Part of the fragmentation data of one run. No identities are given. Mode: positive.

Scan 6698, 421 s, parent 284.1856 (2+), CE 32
60.0444=0.05
60.0812=0.08
81.0697=0.04
85.0285=0.96
95.0854=0.12
110.0715=0.21
111.0755=0.03
123.0808=0.10
141.0916=0.03
144.1021=0.02
156.0771=0.18
157.0792=0.04
159.1173=0.03
160.1204=0.02
167.0933=0.02
178.0609=0.02
191.1388=0.03
195.0864=0.04
201.1263=0.03
202.1291=0.03
213.0984=0.22
214.1015=0.11
216.6193=0.02
223.1465=0.03
225.1121=0.24
230.6166=0.04
237.1457=0.02
256.6496=0.07
265.6569=0.16
266.1557=0.03
274.6722=0.02
284.1852=1.00
300.2070=0.03
318.2133=0.02
445.2919=0.03
479.3050=0.05

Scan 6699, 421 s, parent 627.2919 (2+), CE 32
98.0964=0.04
110.0715=0.59
113.0711=0.19
114.0552=0.07
141.0660=0.06
152.0703=0.05
156.0772=0.03
187.1079=0.05
195.1136=0.08
212.1396=0.54
213.1214=0.04
215.1023=0.04
225.0977=0.07
239.1518=0.07
240.1343=0.29
241.1312=0.06
243.1084=0.10
249.0970=0.03
251.1412=0.04
486.2649=0.05
514.2637=0.04
552.7767=0.08
553.2751=0.05
575.2656=0.05
583.7787=0.05
596.2927=0.09
596.7875=0.09
605.2980=1.00
605.7955=0.52
756.3640=0.17
757.3645=0.04
871.3928=0.11
872.3967=0.03
967.4856=0.05
970.4615=0.18
971.4513=0.06

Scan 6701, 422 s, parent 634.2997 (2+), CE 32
101.0709=0.07
102.0557=0.06
110.0715=1.00
111.0739=0.08
113.0714=0.12
114.0544=0.05
120.0806=0.05
129.1016=0.15
136.0760=0.06
141.0652=0.05
156.0765=0.35
195.1148=0.07
201.1235=0.15
212.1395=0.37
225.0962=0.05
229.1195=0.06
240.1343=0.23
243.1096=0.07
249.1009=0.06
442.2714=0.15
460.2799=0.13
547.2741=0.08
559.7886=0.07
560.2765=0.06
588.3152=0.08
599.3048=0.11
603.3073=0.06
603.7976=0.08
612.3031=0.93
612.8040=0.48
616.3363=0.21
617.3127=0.06
756.3594=0.09
885.4088=0.11
984.4774=0.22
985.4782=0.07

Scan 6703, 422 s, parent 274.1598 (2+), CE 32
60.0447=0.11
69.0702=0.08
85.0291=0.13
93.0703=0.08
110.0718=0.84
121.0285=0.61
150.0568=0.10
151.0392=0.20
156.0770=0.83
159.1178=0.16
166.0521=0.09
167.0341=0.48
167.0921=0.13
169.1026=0.08
172.0595=0.14
178.0548=0.12
179.0339=0.18
195.0880=0.24
196.0606=0.15
197.0445=0.36
201.1292=0.17
213.0980=1.00
214.0706=0.12
216.1178=0.16
219.1394=0.08
222.6471=0.11
228.1226=0.09
230.1176=0.13
232.0820=0.13
236.6453=0.10
256.1485=0.37
265.1545=0.58
265.6559=0.14
299.2004=0.17
317.2110=0.12
444.2843=0.10

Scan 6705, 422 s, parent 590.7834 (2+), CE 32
98.0966=0.06
110.0715=0.34
112.0873=0.05
113.0710=0.22
114.0552=0.10
141.0658=0.07
152.0705=0.07
156.0770=0.40
183.1132=0.05
195.1129=0.09
201.1231=0.08
212.1395=0.69
213.1210=0.07
229.1181=0.07
239.1508=0.06
240.1342=0.42
241.1312=0.08
251.1401=0.06
267.1083=0.06
503.7515=0.05
532.2731=0.07
538.7548=0.09
539.2568=0.05
547.2668=0.07
560.2785=0.09
568.7888=1.00
569.2898=0.52
661.3156=0.06
669.3325=0.13
760.3860=0.09
798.3748=0.23
799.3741=0.06
897.4443=0.37
898.4449=0.14
907.4284=0.04
981.5067=0.06

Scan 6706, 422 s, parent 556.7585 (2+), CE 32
84.0447=0.02
84.0809=0.02
86.0965=0.03
87.0554=0.03
88.0392=0.01
110.0716=0.06
112.0867=0.01
120.0812=0.07
129.1021=0.02
136.0761=0.01
183.1511=0.01
294.1202=0.02
366.1026=0.04
409.6965=0.03
423.6982=0.01
432.6963=0.02
483.2325=0.03
483.7324=0.01
497.2319=0.01
497.7239=0.02
499.2577=0.01
500.2213=0.02
506.2352=0.09
506.7356=0.04
517.2430=0.02
525.7598=0.05
526.2574=0.02
535.2522=0.01
539.2452=0.01
547.7469=0.02
548.2464=0.07
548.7502=0.03
556.7598=1.00
602.1985=0.01
619.2191=0.03
747.4142=0.02

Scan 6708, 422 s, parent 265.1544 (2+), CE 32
69.0697=0.08
93.0705=0.06
110.0714=0.95
119.0857=0.07
122.0714=0.05
145.1031=0.05
156.0769=0.80
159.1167=0.13
161.0961=0.07
167.0932=0.18
169.1035=0.06
173.1323=0.06
178.0625=0.08
183.1177=0.07
190.6356=0.06
195.0879=0.27
201.1269=0.20
205.1235=0.06
213.0982=1.00
214.1020=0.06
216.1163=0.13
219.1398=0.08
228.1180=0.05
229.1229=0.06
230.1177=0.11
233.1465=0.05
235.1288=0.04
242.1523=0.07
247.1320=0.09
256.1474=0.14
256.6501=0.07
265.1582=0.24
299.1991=0.16
317.2106=0.10
444.2870=0.06
472.2803=0.05

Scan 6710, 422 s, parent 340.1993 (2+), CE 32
84.0446=1.00
84.0807=0.43
90.0548=0.69
130.0501=0.97
195.1121=0.07
201.1204=0.09
218.1542=0.08
232.1528=0.11
241.1593=0.16
255.1528=0.11
263.6659=0.08
264.1595=0.11
267.6677=0.09
276.6758=0.09
277.6701=0.11
286.6683=0.13
287.1745=0.09
295.6732=0.10
299.6804=0.12
302.7386=0.08
302.8121=0.12
322.6800=0.46
323.1812=0.12
331.1945=0.66
331.6971=0.32
340.2002=0.78
350.2333=0.12
398.2716=0.12
415.2905=0.12
433.3075=0.14
478.4581=0.08
481.3099=0.09
490.3902=0.08
550.3471=0.53
551.3558=0.14
590.3440=0.16

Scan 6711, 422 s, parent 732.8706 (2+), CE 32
101.0710=0.19
119.0817=1.00
129.1024=0.85
130.0501=0.24
136.0759=0.61
147.0766=0.40
195.0768=0.44
208.1083=0.18
209.0921=0.22
217.0820=0.18
226.1196=0.40
227.0667=0.21
230.1137=1.00
243.1449=0.42
244.0923=0.35
245.0768=0.57
261.1200=0.30
278.1130=0.18
328.1142=0.15
345.1404=0.47
358.1617=0.42
389.2104=0.36
471.2452=0.15
474.1828=0.28
503.2550=0.37
587.2681=0.20
649.2953=0.19
666.3212=0.68
693.0994=0.17
700.3524=0.19
724.3587=0.15
732.8745=0.23
765.3903=0.42
799.4191=0.15
878.4760=0.28
1235.6240=0.16

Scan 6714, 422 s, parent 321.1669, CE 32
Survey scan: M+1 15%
81.0700=0.04
84.0448=0.06
84.0805=0.03
110.0713=0.03
156.0759=0.03
216.8728=0.03
270.9144=0.03
302.8240=0.04
321.1687=1.00

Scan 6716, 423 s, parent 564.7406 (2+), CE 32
84.0444=0.06
84.0809=0.05
86.0963=0.10
95.0605=0.08
110.0714=0.53
122.0707=0.06
129.1021=0.06
136.0884=0.16
156.0766=0.21
164.0823=0.13
167.0919=0.05
195.0864=0.12
201.1226=0.05
213.0968=0.12
214.0989=0.05
411.1669=0.07
443.2737=0.22
444.2789=0.06
461.2864=0.05
462.2950=0.17
489.2796=0.28
508.3033=0.19
515.2528=0.05
528.2899=0.19
529.2949=0.05
533.7251=0.06
534.2228=0.05
542.7281=0.09
543.2296=0.05
546.3009=1.00
547.3068=0.25
550.2674=0.47
550.5943=0.31
555.7353=0.07
556.2308=0.06
564.7398=0.40

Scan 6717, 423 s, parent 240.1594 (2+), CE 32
81.0696=0.88
84.0804=0.54
86.7998=0.23
99.0800=0.45
203.7254=0.24
226.0458=1.00
227.0255=0.41
229.0021=0.51
363.2343=0.27

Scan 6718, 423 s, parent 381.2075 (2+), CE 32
60.0449=0.19
70.0658=0.45
84.0448=0.18
84.0810=0.25
86.0968=0.29
87.0559=0.31
90.0321=0.14
110.0710=1.00
110.0964=0.29
120.0816=0.58
138.8495=0.15
148.8962=0.16
156.0776=0.36
234.1673=0.17
302.8210=0.17
332.6922=0.39
341.6973=0.29
350.1848=0.44
363.1830=0.21
367.2122=0.34

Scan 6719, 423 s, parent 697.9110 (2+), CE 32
101.0709=0.21
102.0548=0.11
110.0715=1.00
121.0285=0.09
126.0554=0.16
129.0664=0.11
129.1021=0.50
130.0499=0.13
132.1026=0.08
136.0757=0.40
138.0551=0.11
144.0659=0.10
147.0768=0.15
156.0776=0.07
159.0918=0.10
168.0654=0.08
186.0780=0.09
186.1238=0.08
195.0859=0.10
201.1249=0.19
202.0826=0.08
203.1018=0.08
274.0927=0.19
292.1011=0.08
626.8133=0.07
655.3097=0.12
675.3492=0.09
686.0571=0.09
686.3262=0.09
689.3755=0.07
691.6842=0.09
692.0114=0.11
692.3288=0.08
751.3665=0.08
785.3875=0.08
1115.5248=0.09

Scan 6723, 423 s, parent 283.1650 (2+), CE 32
58.5633=0.08
63.2688=0.10
110.0714=0.74
142.5722=0.11
156.0771=0.79
159.1174=0.09
161.0956=0.11
167.0910=0.11
190.6389=0.11
195.0871=0.20
201.1281=0.22
205.1225=0.23
206.1251=0.11
213.0978=1.00
216.1189=0.13
230.1125=0.21
256.1499=0.33
264.6697=0.17
265.1552=0.62
268.9835=0.14
273.6250=0.24
283.1617=0.30
285.0092=0.58
299.1986=0.13
301.0578=0.40

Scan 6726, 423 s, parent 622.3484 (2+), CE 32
86.0965=0.76
101.0710=0.49
102.0551=0.15
129.1023=0.41
147.1130=0.17
185.0925=0.09
185.1649=1.00
203.1028=0.11
212.1031=0.10
213.0896=0.12
213.1596=0.50
226.1190=0.15
231.0978=0.21
241.0821=0.12
242.1497=0.13
259.0923=0.15
261.1556=0.26
332.1927=0.43
341.2182=0.16
360.1402=0.14
431.2620=0.20
471.1686=0.11
507.2676=0.34
507.7667=0.17
516.2724=0.24
544.3459=0.10
613.3434=0.13
613.8381=0.11
622.3479=0.13
673.3842=0.13
802.4321=0.13
903.4807=0.35
904.4794=0.12
1014.5155=0.10
1031.5402=0.25
1032.5499=0.10

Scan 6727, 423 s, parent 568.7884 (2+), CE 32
84.0445=0.07
86.0963=0.07
98.0965=0.07
102.0550=0.05
110.0714=0.43
112.0870=0.05
113.0710=0.27
114.0553=0.10
115.0869=0.05
141.0659=0.08
152.0706=0.08
156.0770=0.48
183.1129=0.05
195.1133=0.12
201.1233=0.09
212.1395=0.85
213.1271=0.08
229.1184=0.08
239.1525=0.06
240.1341=0.48
241.1307=0.10
251.1393=0.07
267.1086=0.07
532.2738=0.07
538.7568=0.09
547.2683=0.08
560.2769=0.10
568.7888=1.00
661.3130=0.05
669.3323=0.13
760.3823=0.09
798.3752=0.22
799.3744=0.07
897.4437=0.38
898.4454=0.13
981.4900=0.07

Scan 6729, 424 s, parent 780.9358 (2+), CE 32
110.0716=0.04
112.0872=0.01
129.1024=0.07
157.0968=0.01
185.0916=0.02
195.2119=0.01
203.1026=0.01
222.1236=0.01
235.0913=0.02
240.1344=0.01
332.1453=0.02
418.2931=0.02
558.8260=0.02
559.3305=0.01
592.8585=0.01
593.3446=0.01
601.3688=0.02
601.8656=0.01
615.3481=0.01
707.4182=0.01
707.9061=0.01
716.4158=0.04
716.9117=0.03
728.0335=0.01
763.4156=0.01
771.9332=0.13
772.4266=0.11
772.9179=0.04
776.3813=0.01
780.9274=1.00
832.4858=0.01
959.5588=0.01
960.5367=0.01
977.5687=0.01
1071.6008=0.01
1184.7037=0.01

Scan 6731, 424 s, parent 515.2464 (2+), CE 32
72.0809=1.00
84.0447=0.29
84.0808=0.26
86.0965=0.20
87.0556=0.12
88.0393=0.13
101.0712=0.09
110.0714=0.57
112.0880=0.08
113.0713=0.08
129.1021=0.29
130.0500=0.08
152.0717=0.09
157.0627=0.11
185.0562=0.09
187.1091=0.11
201.1243=0.14
202.1327=0.11
212.1409=0.19
239.1022=0.14
239.1522=0.11
240.1344=0.17
251.1415=0.11
256.1291=0.43
259.0927=0.08
284.1241=0.20
416.1763=0.09
463.2177=0.09
470.2999=0.17
471.3069=0.18
532.2745=0.60
533.2798=0.11
647.3010=0.47
648.3077=0.08
746.3651=0.52
747.3726=0.16

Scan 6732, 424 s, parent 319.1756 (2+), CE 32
69.0701=0.09
84.0444=0.60
102.0548=0.29
110.0714=1.00
130.0503=0.09
156.0771=0.80
159.1170=0.20
176.0826=0.16
183.1188=0.08
201.1280=0.13
202.8720=0.08
207.1376=0.10
219.1405=0.07
220.8850=0.09
221.1033=0.41
222.6476=0.08
249.0987=0.72
267.1088=0.74
268.1121=0.10
269.1588=0.07
271.2056=0.13
278.1658=0.09
283.1565=0.08
285.1202=0.13
289.2159=0.44
292.1596=0.91
292.6610=0.24
299.2025=0.21
301.1685=0.29
301.6704=0.10
310.1725=0.08
317.2108=0.15
319.1713=0.43
444.2810=0.13
472.2816=0.08
490.2930=0.09

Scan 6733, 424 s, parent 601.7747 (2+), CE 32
84.0445=0.98
84.0809=0.20
86.0965=0.81
101.0711=0.41
110.0715=1.00
112.1121=0.29
114.0549=0.13
129.1023=0.30
132.1021=0.44
197.1290=0.24
201.1248=0.13
209.1294=0.16
227.1392=0.83
228.1407=0.12
242.1507=0.15
243.1341=0.29
255.1341=0.22
369.1768=0.15
511.2495=0.29
579.7806=0.58
580.2810=0.38
581.8073=0.13
582.0564=0.13
582.3066=0.11
691.0348=0.18
691.3685=0.13
694.3706=0.13
694.6601=0.13
700.3742=0.30
700.7057=0.31
701.0394=0.18
706.0933=0.13
706.3826=0.14
743.0592=0.19
743.3920=0.25
743.7240=0.14

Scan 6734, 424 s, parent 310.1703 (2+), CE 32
69.6627=0.06
81.0699=0.12
84.0443=0.19
84.0808=0.09
86.0965=0.08
102.0545=0.14
105.0685=0.07
107.0848=0.07
110.0714=0.72
130.0497=0.20
136.0751=0.32
145.1007=0.07
147.0768=0.35
156.0776=0.39
159.1163=0.08
176.0816=0.15
221.1046=0.15
223.1247=0.08
245.1221=0.08
249.0976=0.27
250.1008=0.14
260.1512=0.09
267.1060=0.28
268.1137=0.10
269.1615=0.37
269.6607=0.14
278.1617=0.50
278.6640=0.10
285.1236=0.07
287.1881=0.08
292.1626=0.31
292.6688=0.13
301.1656=1.00
301.6667=0.34
441.3121=0.07
444.2762=0.07

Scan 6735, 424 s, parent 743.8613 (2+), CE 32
110.0716=0.08
119.0817=0.15
129.1023=0.06
130.0492=0.03
136.0756=0.03
147.0776=0.03
195.0770=0.06
227.0658=0.03
230.1140=0.08
244.0925=0.04
261.1200=0.03
283.1019=0.03
345.1384=0.04
525.2379=0.03
640.3410=0.02
642.3603=0.03
670.8309=0.03
671.3157=0.03
688.3043=0.05
689.3172=0.02
735.3594=0.07
735.8578=0.04
736.3599=0.02
743.8678=1.00
753.4186=0.02
754.4010=0.02
771.4133=0.02
787.3724=0.05
900.4426=0.06
901.4661=0.02
1013.5510=0.03
1014.5549=0.02
1142.6210=0.03
1226.5933=0.02
1257.6193=0.07
1258.5903=0.04

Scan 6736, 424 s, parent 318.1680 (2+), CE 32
69.0702=0.14
81.0696=0.08
84.0447=0.16
84.0813=0.08
86.0964=0.15
95.0607=0.08
107.0496=0.32
110.0716=1.00
111.0755=0.08
130.0499=0.08
156.0763=0.71
188.0715=0.12
189.0906=0.09
195.1241=0.08
205.0983=0.15
213.0960=0.11
221.1021=0.29
242.1180=0.16
249.0987=0.36
254.6827=0.08
267.1098=0.54
279.1789=0.08
282.1518=0.08
284.1736=0.08
285.1212=0.18
285.6624=0.40
286.1628=0.07
291.1547=0.23
294.6677=0.36
297.1861=0.18
299.6610=0.09
300.1658=0.11
300.6817=0.08
308.6632=0.78
309.1725=0.20
318.1661=0.25

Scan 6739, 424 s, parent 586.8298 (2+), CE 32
84.0445=0.36
84.0809=0.28
86.0965=0.19
101.0711=0.14
102.0553=0.11
110.0715=1.00
115.0506=0.12
120.0806=0.28
129.0679=0.06
129.1021=0.29
130.0675=0.08
141.1023=0.08
145.0614=0.12
153.1028=0.06
157.0605=0.11
159.0887=0.13
159.1197=0.08
163.0714=0.74
171.1131=0.07
185.0562=0.08
195.0832=0.12
202.0829=0.15
554.6797=0.08
554.8605=0.07
655.3205=0.09
689.0323=0.05
689.3334=0.07
707.3444=0.06
713.0197=0.07
716.3598=0.07
716.6846=0.06
718.6959=0.06
719.0287=0.09
722.3566=0.08
722.6901=0.07
728.3632=0.05

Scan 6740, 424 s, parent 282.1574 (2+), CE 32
53.1568=0.09
63.4737=0.09
81.0709=0.13
84.0808=0.18
95.0865=0.09
110.0712=0.42
156.0771=0.47
169.1024=0.25
186.0228=0.10
187.1122=0.15
195.0877=0.12
205.1228=0.51
213.0978=0.34
238.1347=0.10
239.1462=0.10
253.8817=0.29
264.6643=0.17
273.6704=0.15
284.0313=0.18
285.0113=0.10
300.0627=1.00
301.0630=0.11
305.1625=0.16
531.7368=0.11

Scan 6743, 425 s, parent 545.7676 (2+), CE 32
84.0810=0.04
86.0965=0.11
87.0551=0.09
110.0715=0.14
115.0867=0.05
120.0812=1.00
121.0843=0.05
249.1232=0.12
267.1346=0.30
268.1389=0.05
271.1518=0.05
307.6380=0.06
339.1337=0.06
341.6747=0.04
347.6484=0.09
390.1912=0.15
398.7069=0.44
399.2110=0.15
404.1928=0.14
412.7033=0.09
463.7247=0.04
472.2348=0.10
477.7229=0.05
483.1918=0.05
486.2337=0.06
500.2263=0.12
536.7643=0.10
537.2522=0.06
586.2689=0.05
597.2325=0.10
614.2637=0.38
615.2659=0.08
711.3104=0.04
796.4100=0.14
824.3995=0.38
825.4015=0.13

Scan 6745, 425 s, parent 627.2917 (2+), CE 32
101.0714=0.15
102.0551=0.09
110.0714=1.00
113.0708=0.06
120.0810=0.10
126.0548=0.05
129.1029=0.25
130.0503=0.09
136.0760=0.14
147.0769=0.11
156.0767=0.07
185.1649=0.12
200.1398=0.08
201.1250=0.07
212.1398=0.16
216.0985=0.04
228.1352=0.05
231.0984=0.04
240.1355=0.12
467.9141=0.07
595.3627=0.08
596.2928=0.05
596.7753=0.05
605.2985=0.38
605.7933=0.23
609.3106=0.05
621.3311=0.05
723.3602=0.07
756.3591=0.07
760.0626=0.05
760.3819=0.08
766.0589=0.08
766.3778=0.05
871.3893=0.06
970.4405=0.05
1115.5585=0.07

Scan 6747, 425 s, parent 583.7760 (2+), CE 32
98.0967=0.05
110.0715=0.37
113.0710=0.22
114.0552=0.09
141.0662=0.08
152.0706=0.07
156.0769=0.44
187.1077=0.08
195.1135=0.12
212.1395=0.70
213.1215=0.07
215.1029=0.05
239.1507=0.10
240.1343=0.39
241.1314=0.08
249.0971=0.05
251.1394=0.05
267.1076=0.06
335.1697=0.05
496.7475=0.05
531.7489=0.11
532.2692=0.21
540.2634=0.09
553.2702=0.11
561.7806=1.00
562.2816=0.41
647.2997=0.05
669.3315=0.30
670.3350=0.06
746.3668=0.06
784.3606=0.23
785.3597=0.06
883.4286=0.36
884.4282=0.11
893.4144=0.06
967.4896=0.05

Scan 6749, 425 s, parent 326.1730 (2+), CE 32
69.0700=0.03
107.0493=0.26
109.0638=0.03
110.0715=0.23
156.0767=0.06
229.1161=0.03
238.1194=0.03
252.1177=0.06
259.1266=0.02
261.1223=0.05
266.1331=0.02
276.1553=0.03
282.1312=0.03
285.1599=0.27
285.6613=0.08
294.1646=0.29
294.6670=0.09
299.1594=0.02
308.1624=0.60
308.6638=0.20
317.1679=1.00
317.6695=0.34
326.1743=0.05
354.2074=0.02
478.2641=0.02

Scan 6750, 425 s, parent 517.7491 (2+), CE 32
74.0602=0.11
84.0444=0.26
86.0966=0.21
87.0553=0.14
102.0553=0.12
112.0874=0.17
115.0503=0.49
115.0866=0.12
157.0610=0.49
159.0924=0.25
167.0452=0.14
174.0878=0.18
185.0562=0.41
188.0707=0.77
202.0824=1.00
203.1057=0.13
205.0972=0.46
213.0874=0.16
231.0975=0.16
241.0834=0.13
251.1138=0.16
269.1257=0.17
303.1304=0.14
408.2065=0.18
465.2282=0.13
465.7219=0.13
474.2833=0.22
500.2305=0.27
508.7443=0.52
509.2397=0.47
603.3245=0.67
604.3279=0.14
732.3677=0.43
733.3718=0.12
833.4150=0.56
834.4175=0.17

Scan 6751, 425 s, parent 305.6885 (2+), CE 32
56.0501=0.06
84.0445=1.00
84.0812=0.06
85.0282=0.12
102.0549=0.04
130.0501=0.48
131.0350=0.04
200.1552=0.04
218.8681=0.08
220.8847=0.04
233.1588=0.14
233.6625=0.03
242.1653=0.12
256.1617=0.20
256.6640=0.06
265.1674=0.23
265.6701=0.07
287.6736=0.03
288.1704=0.38
288.6715=0.12
296.6832=0.33
297.1839=0.14
305.6865=0.23
334.2415=0.04
352.2469=0.05
400.2858=0.20
401.2899=0.05
417.3130=0.10
418.2908=0.10
435.3271=0.04
436.3057=0.24
437.3145=0.05
463.3174=0.16
464.3221=0.04
481.3265=0.57
482.3297=0.14

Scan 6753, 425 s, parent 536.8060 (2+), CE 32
83.0604=0.04
84.0446=0.05
84.0809=0.05
86.0967=0.09
93.0451=0.03
105.0659=0.04
110.0715=1.00
111.0749=0.04
129.1025=0.08
136.0878=0.05
138.0672=0.04
155.0930=0.13
159.0923=0.03
164.0825=0.04
201.1241=0.03
216.0969=0.03
249.0991=0.07
266.1241=0.07
416.2841=0.03
480.2665=0.03
514.7068=0.06
515.2163=0.03
519.2883=0.08
519.7876=0.04
521.2623=0.06
521.5878=0.08
521.9211=0.04
527.8103=0.08
528.3041=0.06
696.9089=0.03
697.4106=0.03
807.4891=0.12
808.4937=0.03
917.5352=0.03
935.5511=0.11
936.5331=0.04

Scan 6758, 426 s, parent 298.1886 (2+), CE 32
72.0809=0.03
73.0466=0.02
74.0242=0.02
83.0855=0.03
84.0446=0.03
84.0806=0.05
87.0555=0.06
93.9512=0.02
99.0082=0.04
107.0381=0.02
111.0817=0.03
218.6504=0.04
219.1434=0.05
227.1507=0.03
227.6573=0.07
228.1588=0.04
236.6643=0.04
241.6568=0.05
245.6624=0.02
259.6612=0.04
266.0208=0.06
267.9952=0.04
281.0519=0.13
282.0545=0.23
283.0402=0.04
284.0300=0.18
298.1905=0.05
300.0628=1.00
301.0604=0.16
435.3144=0.05
481.3214=0.05

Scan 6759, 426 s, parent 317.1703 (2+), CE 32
69.0696=0.06
81.0692=0.08
82.0501=0.05
84.0436=0.05
84.0797=0.12
93.0693=0.05
97.0645=0.05
107.0494=0.55
109.0627=0.05
110.0716=0.67
136.0741=0.12
156.0777=0.24
168.5849=0.10
172.1113=0.05
182.0931=0.07
185.0935=0.05
209.4419=0.05
215.7915=0.05
217.0954=0.06
228.1152=0.04
229.1118=0.06
238.1193=0.05
252.1160=0.06
261.1212=0.06
276.1518=0.10
284.1722=0.05
285.1606=0.61
285.6569=0.17
294.1665=0.62
294.6665=0.27
299.2022=0.08
299.6751=0.07
308.1630=1.00
308.6673=0.35
326.2119=0.05
332.2202=0.05

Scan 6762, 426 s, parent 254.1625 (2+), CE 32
55.0183=0.03
55.0547=0.06
67.0544=0.05
70.0656=0.03
72.0809=0.11
81.0701=0.65
83.0860=0.13
93.0702=0.15
97.0762=0.08
99.0807=0.40
111.0804=0.13
112.0855=0.04
114.1028=1.00
129.0915=0.11
161.1194=0.04
169.1344=0.03
186.1264=0.04
196.1207=0.03
197.1291=0.04
214.1578=0.06
222.1505=0.04
223.1632=0.04
227.1461=0.03
234.1487=0.03
236.1523=0.13
236.6531=0.03
245.1580=0.07
254.1616=0.03
276.1961=0.23
288.1955=0.28
289.1992=0.05
330.2136=0.04
335.2433=0.20
336.2462=0.05
347.2433=0.18
348.2480=0.03

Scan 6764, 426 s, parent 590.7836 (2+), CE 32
84.0446=0.39
84.0812=0.17
86.0968=0.13
96.0446=0.15
102.0553=0.37
110.0715=0.56
113.0716=0.24
124.0402=0.13
129.1025=0.25
141.0661=0.51
156.0770=0.39
159.0761=0.54
187.0717=0.48
201.1234=0.12
212.1398=0.60
226.1194=0.17
240.1341=0.43
497.2627=0.37
497.7640=0.27
568.7877=1.00
569.2863=0.50
581.2892=0.17
582.2921=0.12
594.3325=0.32
669.3250=0.16
705.3677=0.18
722.3992=0.81
723.3970=0.32
724.4062=0.31
798.3813=0.22
821.4648=0.17
878.4815=0.18
897.4456=0.50
898.4365=0.12
993.5254=0.30
994.5099=0.19

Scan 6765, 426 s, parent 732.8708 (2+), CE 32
102.0550=0.24
110.0714=0.93
112.0872=0.48
115.0867=0.42
120.0809=0.39
129.1022=0.61
136.0753=0.23
156.0774=0.32
188.0700=0.32
195.0764=0.40
205.0971=0.26
213.0872=0.32
225.1707=0.34
230.1142=0.23
231.0977=0.35
241.0821=0.70
251.1125=0.31
269.1215=0.22
380.1567=0.58
398.1698=0.29
415.1932=0.78
474.2971=0.22
528.2758=0.27
546.2878=0.53
603.3268=0.70
692.8453=0.95
693.0996=1.00
693.3518=0.92
693.6020=0.45
699.3468=0.47
699.6021=0.61
699.8554=0.44
700.1056=0.24
710.3315=0.22
714.3532=0.47
715.3425=0.28

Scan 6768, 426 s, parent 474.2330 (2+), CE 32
70.0289=0.19
70.0653=0.37
74.0602=0.42
84.0444=0.49
86.0965=0.29
87.0554=0.78
88.0395=0.48
102.0551=0.34
112.0871=0.29
115.0864=0.22
126.0543=0.18
129.0661=0.37
143.0817=0.56
159.0918=0.49
171.0766=0.60
188.0710=1.00
188.1044=0.74
205.0974=0.58
213.0872=0.28
216.0979=0.67
231.0960=0.18
241.0828=0.23
251.1125=0.19
267.0620=0.18
269.1272=0.18
417.2154=0.23
442.7177=0.49
443.2181=0.20
465.2297=0.90
465.7239=0.86
466.2228=0.24
603.3264=0.98
604.3237=0.23
732.3696=0.88
733.3718=0.32
843.3978=0.22

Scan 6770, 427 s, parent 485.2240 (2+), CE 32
70.0653=0.04
84.0444=0.02
84.0810=0.02
86.0965=0.05
87.0554=0.02
88.0393=0.02
102.0551=0.02
110.0716=0.04
112.0876=0.02
129.1019=0.02
156.0764=0.02
159.0922=0.02
171.0756=0.01
188.0706=0.03
188.1044=0.01
198.0876=0.01
201.1235=0.06
205.0970=0.02
216.0971=0.02
241.0814=0.01
251.1122=0.01
326.6364=0.01
327.1338=0.01
335.6418=0.03
392.1838=0.15
392.6856=0.04
474.2819=0.01
476.7075=0.04
477.2137=0.02
485.2235=1.00
565.6588=0.05
603.3273=0.01
648.2928=0.01
761.3809=0.03
947.4603=0.04
948.4528=0.01

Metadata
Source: Homo sapiens
Acquired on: Thermo Q Exactive HF-X Orbitrap
Material: seminal plasma
Birth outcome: Not-live birth
Clinical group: low semen quality
Run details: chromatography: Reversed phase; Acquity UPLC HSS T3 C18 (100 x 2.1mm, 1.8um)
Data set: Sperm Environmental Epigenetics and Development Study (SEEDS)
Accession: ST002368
